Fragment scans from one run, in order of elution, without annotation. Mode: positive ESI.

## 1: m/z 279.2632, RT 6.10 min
```
(149.107,73)
(171.211,6)
(201.120,17)
(205.131,33)
(205.247,6)
(219.154,100)
(222.273,5)
(223.268,6)
(243.177,9)
(261.214,4)
```

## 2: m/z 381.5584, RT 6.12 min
```
(171.171,11)
(181.189,25)
(187.180,12)
(197.201,29)
(199.210,19)
(201.238,12)
(205.180,8)
(215.195,61)
(225.181,55)
(243.176,100)
(247.210,12)
(261.167,61)
(275.188,27)
(293.195,9)
```

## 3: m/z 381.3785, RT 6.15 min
```
(147.179,18)
(156.180,20)
(181.164,39)
(187.191,31)
(197.224,81)
(199.250,31)
(201.144,28)
(215.157,96)
(225.167,42)
(243.177,100)
(261.191,85)
(275.235,59)
(279.145,23)
(293.138,20)
```

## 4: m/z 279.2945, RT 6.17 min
```
(149.121,100)
(167.117,8)
(173.054,6)
(201.143,17)
(203.086,5)
(205.167,47)
(219.116,90)
```

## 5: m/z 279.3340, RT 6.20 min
```
(149.109,100)
(201.161,14)
(205.125,54)
(219.111,49)
(243.086,6)
(261.148,10)
```

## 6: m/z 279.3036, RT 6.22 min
```
(149.122,94)
(191.156,6)
(201.167,16)
(205.104,52)
(219.122,100)
(220.148,5)
(251.211,5)
(261.174,10)
```

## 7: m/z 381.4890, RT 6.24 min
```
(157.152,16)
(179.120,18)
(187.221,15)
(197.156,46)
(199.193,17)
(201.203,25)
(205.153,15)
(215.190,51)
(225.166,40)
(233.170,13)
(243.182,78)
(247.223,16)
(261.164,100)
(275.172,24)
```

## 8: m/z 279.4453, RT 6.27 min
```
(149.117,71)
(201.177,25)
(205.128,28)
(219.161,100)
(261.136,9)
```

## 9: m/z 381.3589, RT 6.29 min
```
(169.170,20)
(171.199,14)
(173.162,16)
(179.197,20)
(181.172,29)
(197.136,39)
(199.142,14)
(201.186,23)
(215.197,56)
(225.146,55)
(243.147,100)
(261.203,47)
(279.174,13)
(293.187,16)
```

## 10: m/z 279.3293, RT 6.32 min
```
(149.057,66)
(167.180,4)
(191.130,5)
(201.082,17)
(205.113,39)
(219.130,100)
(243.117,5)
(247.197,5)
```

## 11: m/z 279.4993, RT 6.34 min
```
(149.121,84)
(201.122,22)
(205.177,24)
(219.150,100)
(261.181,10)
```

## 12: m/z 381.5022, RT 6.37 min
```
(169.187,17)
(181.166,35)
(187.043,19)
(197.193,49)
(199.177,17)
(201.212,22)
(215.207,75)
(225.199,45)
(233.128,21)
(243.147,100)
(261.212,74)
(275.132,17)
(279.151,15)
(363.204,14)
```

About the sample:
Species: Tithonia diversifolia
Material: leaves
Extract: methanol:water 7:3
Method: positive mode, ion trap
Study: C.lacinia e T. diversifolia
Tags: LC-MS, Chlosyne lacinia, Tithonia diversifolia
